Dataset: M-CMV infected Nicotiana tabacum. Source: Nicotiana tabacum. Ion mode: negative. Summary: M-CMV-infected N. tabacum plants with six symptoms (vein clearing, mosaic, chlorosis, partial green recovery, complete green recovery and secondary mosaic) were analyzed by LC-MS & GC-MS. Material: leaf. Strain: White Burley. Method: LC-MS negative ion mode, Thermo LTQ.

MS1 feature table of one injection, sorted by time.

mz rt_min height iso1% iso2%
342.1 2.17 9.8e2 - -
394.3 2.17 9.6e2 - -
395.3 2.17 9.5e2 - -
871.7 2.17 9.5e2 - -
620.9 2.17 7.8e2 - -
268.0 2.17 6.9e2 - -
447.3 2.17 6.7e2 - -
230.1 2.18 1.4e3 - -
855.7 2.18 1.1e3 - -
266.1 2.18 1.0e3 - -
291.1 2.18 8.7e2 - -
322.0 2.18 8.1e2 - -
879.5 2.18 7.7e2 - -
454.0 2.19 5.8e3 - -
206.1 2.19 4.5e3 - -
455.1 2.19 3.3e3 - -
438.2 2.19 3.0e3 - -
409.9 2.19 1.2e3 - -
220.2 2.19 8.9e2 - -
237.1 2.19 8.9e2 - -
340.1 2.19 6.8e2 - -
453.4 2.19 1.0e3 - -
412.2 2.19 9.7e2 - -
265.2 2.19 9.5e2 - -
335.1 2.19 9.4e2 - -
434.4 2.19 8.9e2 - -
287.1 2.19 7.7e2 - -
384.0 2.19 7.1e2 - -
451.3 2.20 1.3e3 - -
452.3 2.20 8.4e2 - -
236.2 2.20 7.8e2 - -
245.1 2.21 3.8e3 - -
386.3 2.21 2.2e3 - -
246.2 2.21 1.4e3 - -
423.1 2.22 2.6e3 - -
612.2 2.22 1.7e3 - -
457.4 2.22 1.0e3 - -
388.5 2.22 7.3e2 - -
688.3 2.22 6.8e2 - -
366.4 2.23 7.2e2 - -
393.8 2.23 7.2e2 - -
412.5 2.23 7.6e2 - -
254.4 2.24 3.0e3 - -
247.1 2.24 1.9e3 - -
357.2 2.24 1.1e3 - -
411.1 2.24 9.7e2 - -
509.2 2.24 9.2e2 - -
317.4 2.24 6.9e2 - -
365.2 2.25 9.2e2 - -
194.1 2.25 8.4e2 - -
358.3 2.25 6.7e2 - -
288.9 2.26 4.9e3 24 -
417.4 2.27 2.0e3 - -
372.4 2.27 7.3e2 - -
351.2 2.27 6.3e3 20 -
251.1 2.27 1.8e3 - -
461.3 2.27 1.1e3 - -
217.1 2.27 9.5e2 - -
681.9 2.27 8.2e2 - -
238.2 2.27 7.1e2 - -
250.4 2.28 2.4e3 - -
389.4 2.28 1.3e3 - -
453.2 2.28 1.2e3 - -
428.3 2.28 8.0e2 - -
737.1 2.29 5.7e3 56 18
390.2 2.29 5.2e3 34 -
350.2 2.29 4.9e3 - -
431.1 2.29 2.8e3 22 23
407.2 2.29 2.5e3 34 29
759.2 2.29 2.4e3 52 -
414.1 2.29 2.2e3 - -
454.0 2.29 2.1e3 - -
415.2 2.29 1.7e3 - -
406.0 2.29 1.2e3 - -
404.2 2.29 1.1e3 - -
736.6 2.29 1.1e3 - -
410.0 2.29 9.0e2 - -
270.3 2.29 8.4e2 - -
842.9 2.29 7.3e2 - -
218.1 2.30 2.2e3 - -
421.0 2.30 1.5e3 - -
429.2 2.30 1.2e3 - -
160.2 2.30 1.1e3 - -
400.9 2.30 7.0e2 - -
706.3 2.30 6.8e2 - -
336.3 2.31 3.2e3 - -
321.2 2.31 2.1e3 - -
385.1 2.31 1.6e3 - -
388.3 2.31 9.0e2 - -
599.3 2.31 8.4e2 - -
468.2 2.31 6.7e2 - -
215.1 2.32 3.5e3 19 -
455.1 2.32 2.1e3 - -
295.2 2.32 8.3e2 - -
343.1 2.32 7.7e2 - -
178.3 2.33 2.9e3 - -
592.2 2.33 1.8e3 - -
393.2 2.33 1.2e3 37 -
424.2 2.33 1.2e3 - -
513.2 2.33 7.8e2 - -
363.2 2.34 8.3e2 - -
333.2 2.34 7.0e2 - -
279.1 2.35 6.1e3 16 -
784.2 2.35 3.8e3 - -
265.2 2.35 2.9e3 - -
417.3 2.35 2.3e3 28 -
530.0 2.35 1.6e3 31 -
359.2 2.35 1.4e3 33 -
361.2 2.35 8.9e2 - -
272.2 2.35 7.8e2 - -
222.8 2.36 3.1e3 - -
349.1 2.36 1.0e3 - -
462.2 2.36 9.3e2 - -
302.0 2.36 7.6e2 - -
548.1 2.37 3.0e3 31 21
589.1 2.37 1.3e3 - -
564.1 2.37 9.1e2 47 -
458.4 2.38 1.4e3 - -
377.3 2.38 8.1e2 - -
567.5 2.38 6.9e2 - -
320.2 2.38 6.8e2 - -
356.3 2.39 2.8e3 - -
407.2 2.39 9.4e2 - -
493.4 2.39 8.3e2 - -
390.0 2.40 6.4e3 31 18
429.3 2.40 3.5e3 - -
414.0 2.40 3.2e3 - -
86.4 2.40 2.3e3 - -
431.1 2.40 2.1e3 27 -
471.0 2.40 1.6e3 35 -
760.1 2.40 1.5e3 65 -
404.3 2.40 1.1e3 - -
775.1 2.40 1.1e3 38 -
406.2 2.40 1.0e3 - -
419.2 2.40 1.0e3 - -
467.4 2.41 1.2e3 - -
366.3 2.41 9.7e2 - -
428.3 2.41 8.6e2 - -
323.0 2.41 3.0e3 20 -
321.2 2.41 9.8e2 - -
333.3 2.42 8.6e2 - -
651.3 2.42 7.4e2 - -
222.2 2.43 1.3e3 - -
464.2 2.43 7.1e2 - -
253.0 2.44 1.3e3 - -
438.1 2.44 8.7e2 - -
602.3 2.44 7.1e2 - -
433.3 2.45 1.4e3 44 -
441.2 2.45 1.2e3 43 -
307.2 2.45 9.5e2 - -
497.5 2.45 8.0e2 32 -
436.0 2.45 1.4e3 - -
317.7 2.45 7.4e2 - -
715.2 2.45 7.3e2 - -
451.1 2.45 6.9e2 - -
486.2 2.46 2.2e3 28 16
781.4 2.46 1.4e3 35 -
228.2 2.46 1.4e3 - -
298.1 2.47 2.7e3 - -
235.0 2.47 9.3e2 - -
393.3 2.47 8.7e2 - -
509.1 2.48 2.2e3 31 -
533.2 2.48 1.4e3 44 -
306.2 2.48 6.7e2 - -
515.0 2.49 3.1e3 20 -
194.1 2.49 1.2e3 - -
397.3 2.49 9.2e2 - -
262.9 2.49 8.5e2 - -
323.0 2.49 1.2e3 - -
527.2 2.49 7.1e2 - -
349.1 2.50 4.9e3 - -
265.1 2.50 9.5e2 - -
424.2 2.50 9.2e2 - -
573.6 2.50 6.9e2 - -
81.0 2.51 3.3e3 - -
417.3 2.51 2.3e3 37 -
416.3 2.51 9.5e2 - -
373.2 2.51 7.6e2 - -
236.3 2.52 2.1e3 - -
586.6 2.52 9.0e2 - -
277.1 2.52 8.4e2 - -
294.3 2.52 7.4e2 - -
86.1 2.53 1.3e3 - -
206.1 2.53 1.1e3 - -
522.2 2.53 1.1e3 36 -
272.3 2.53 7.0e2 - -
521.2 2.54 1.8e3 - -
356.1 2.54 1.2e3 - -
322.1 2.54 1.1e3 - -
372.9 2.54 8.0e2 - -
264.2 2.54 1.0e3 - -
193.0 2.55 2.6e3 - -
498.1 2.55 6.9e2 - -
282.5 2.55 6.9e2 - -
344.3 2.56 4.5e3 27 -
432.4 2.56 1.1e3 - -
396.9 2.56 9.9e2 - -
267.0 2.56 8.6e2 - -
315.1 2.56 8.2e2 - -
472.4 2.56 7.1e2 - -
250.9 2.57 2.0e3 - -
433.3 2.57 1.5e3 39 -
389.8 2.57 9.3e2 - -
274.4 2.57 7.5e2 - -
714.3 2.58 2.8e3 - -
365.2 2.58 2.3e3 - -
361.1 2.58 2.2e3 - -
366.4 2.58 1.1e3 - -
538.9 2.58 7.7e2 - -
389.0 2.58 7.2e2 - -
125.1 2.58 5.6e3 - -
357.3 2.58 1.5e3 - -
499.2 2.59 1.8e3 32 29
387.0 2.59 6.9e2 - -
570.3 2.60 1.3e3 - -
233.0 2.60 1.2e3 - -
405.1 2.61 1.9e3 - -
403.2 2.61 1.6e3 - -
419.3 2.61 1.3e3 - -
247.0 2.61 9.1e2 - -
421.2 2.61 8.6e2 - -
364.2 2.61 7.4e2 - -
446.7 2.62 7.7e2 - -
372.4 2.62 6.8e2 - -
215.1 2.62 1.7e3 - -
458.3 2.62 7.1e2 - -
429.1 2.63 1.1e3 - -
270.2 2.63 8.3e2 - -
371.2 2.64 3.7e3 21 -
132.1 2.64 3.0e3 - -
111.0 2.64 2.3e3 - -
245.1 2.64 9.3e2 - -
343.2 2.64 7.7e2 - -
443.1 2.64 7.2e2 - -
459.3 2.64 7.2e2 - -
266.7 2.65 1.1e3 - -
449.0 2.65 7.7e2 - -
354.9 2.66 2.2e3 24 -
350.0 2.66 1.6e3 - -
311.0 2.66 1.2e3 - -
463.4 2.66 1.1e3 - -
319.5 2.66 9.4e2 - -
482.3 2.66 7.4e2 - -
301.2 2.66 7.1e2 - -
375.2 2.66 7.0e2 - -
526.1 2.66 3.2e3 40 19
435.3 2.66 1.4e3 - -
523.3 2.66 1.3e3 - -
335.2 2.66 9.2e2 - -
410.5 2.66 7.7e2 - -
354.2 2.66 7.6e2 - -
370.3 2.66 7.3e2 - -
168.1 2.67 3.1e3 - -
487.2 2.67 8.6e2 - -
196.0 2.67 8.2e2 - -
127.0 2.68 4.7e3 - -
365.2 2.68 3.2e3 - -
467.3 2.68 2.1e3 - -
231.0 2.68 1.2e3 - -
315.1 2.68 7.7e2 - -
341.2 2.69 1.3e3 - -
86.2 2.69 1.3e3 - -
359.1 2.69 1.2e3 - -
431.2 2.70 2.0e3 30 -
407.3 2.70 1.6e3 37 -
275.0 2.70 1.4e3 - -
156.1 2.70 1.2e3 - -
465.2 2.70 1.0e3 - -
517.2 2.71 8.1e2 - -
419.1 2.71 6.8e2 - -
357.0 2.71 6.7e2 - -
146.0 2.71 6.1e3 - -
235.1 2.71 3.9e3 - -
305.0 2.71 2.3e3 32 -
619.2 2.71 1.1e3 - -
388.5 2.71 9.2e2 - -
421.1 2.71 6.7e2 - -
261.2 2.72 4.7e3 18 -
415.1 2.72 3.1e3 24 -
271.1 2.72 2.3e3 - -
458.2 2.73 1.1e3 - -
460.3 2.73 1.1e3 - -
475.2 2.73 8.8e2 - -
478.5 2.73 6.9e2 - -
445.2 2.73 6.9e2 - -
434.3 2.73 6.7e2 - -
481.2 2.74 1.9e3 - -
160.2 2.74 1.6e3 - -
345.2 2.74 1.4e3 - -
316.3 2.74 8.9e2 - -
372.5 2.74 6.8e2 - -
937.2 2.75 1.1e3 92 -
220.2 2.75 7.4e2 - -
394.2 2.75 7.2e2 - -
175.1 2.75 4.7e3 - -
367.2 2.75 2.9e3 - -
236.8 2.75 2.4e3 - -
417.3 2.75 1.4e3 38 -
341.1 2.75 1.2e3 - -
389.3 2.75 1.1e3 - -
176.1 2.75 1.1e3 - -
516.6 2.75 8.1e2 - -
350.2 2.76 1.4e3 - -
471.1 2.76 1.1e3 - -
351.2 2.77 1.2e3 - -
217.0 2.77 9.2e2 - -
586.3 2.77 7.6e2 - -
535.3 2.77 7.4e2 - -
683.1 2.78 6.1e3 32 -
347.2 2.78 1.7e3 35 -
428.2 2.78 8.1e2 - -
405.2 2.78 7.9e2 - -
521.4 2.78 6.8e2 - -
218.1 2.78 6.7e2 - -
494.4 2.79 2.9e3 - -
449.2 2.79 2.4e3 - -
303.2 2.79 1.3e3 - -
501.0 2.79 1.3e3 - -
450.3 2.79 1.2e3 - -
670.2 2.79 1.0e3 - -
533.4 2.79 7.6e2 - -
510.4 2.79 7.1e2 - -
441.1 2.79 1.8e3 - -
224.1 2.79 1.4e3 - -
267.1 2.79 7.9e2 - -
395.1 2.80 1.8e3 - -
549.1 2.80 7.7e2 - -
387.3 2.80 7.4e2 - -
319.6 2.81 6.9e2 - -
698.0 2.82 2.3e3 - -
504.3 2.82 1.2e3 - -
510.9 2.82 9.5e2 - -
537.4 2.82 7.6e2 - -
174.1 2.82 7.3e2 - -
202.3 2.83 1.9e3 - -
329.1 2.83 1.0e3 - -
625.0 2.83 7.4e2 - -
453.4 2.84 1.4e3 - -
279.2 2.84 1.3e3 - -
206.2 2.84 9.6e2 - -
343.2 2.84 6.9e2 - -
503.2 2.84 6.9e2 - -
316.9 2.84 6.7e2 - -
401.1 2.84 1.4e3 - -
425.2 2.84 1.0e3 - -
389.2 2.85 1.6e3 - -
507.2 2.85 9.2e2 - -
536.5 2.85 8.8e2 - -
390.2 2.85 7.7e2 - -
303.1 2.87 2.5e3 - -
807.2 2.87 2.2e3 55 -
263.1 2.87 1.7e3 - -
434.9 2.87 1.4e3 - -
474.1 2.87 1.2e3 - -
479.4 2.87 1.1e3 - -
272.9 2.87 1.1e3 - -
412.4 2.87 1.1e3 - -
260.1 2.87 8.3e2 - -
228.9 2.88 2.0e3 - -
373.3 2.88 1.6e3 - -
670.2 2.88 1.6e3 40 -
295.1 2.88 1.4e3 - -
239.0 2.88 1.4e3 - -
435.3 2.88 1.0e3 43 -
478.8 2.88 6.8e2 - -
305.2 2.88 1.0e3 - -
418.0 2.88 8.8e2 - -
242.1 2.89 9.1e2 - -
414.2 2.89 8.2e2 - -
672.1 2.89 7.8e2 - -
430.3 2.89 7.6e2 - -
466.2 2.89 6.9e2 - -
387.0 2.90 4.7e3 - -
299.2 2.90 1.7e3 - -
392.2 2.90 7.9e2 - -
247.0 2.91 1.4e3 - -
510.2 2.91 8.8e2 - -
708.4 2.91 8.0e2 - -
730.5 2.91 6.7e2 - -
295.9 2.92 1.5e3 - -
379.2 2.92 2.5e3 39 -
257.2 2.92 9.5e2 - -
505.2 2.92 9.2e2 - -
658.3 2.92 7.7e2 - -
821.0 2.93 4.8e3 48 -
245.8 2.93 2.8e3 - -
387.3 2.93 2.8e3 - -
403.2 2.93 2.5e3 - -
857.2 2.93 1.6e3 - -
640.2 2.93 1.4e3 - -
493.3 2.93 1.2e3 - -
384.2 2.93 1.0e3 - -
861.4 2.93 9.7e2 - -
992.2 2.93 7.7e2 - -
504.2 2.93 7.5e2 - -
330.0 2.93 7.4e2 - -
500.4 2.93 6.7e2 - -
234.0 2.94 5.3e3 - -
622.3 2.94 4.7e3 34 18
246.0 2.94 4.4e3 - -
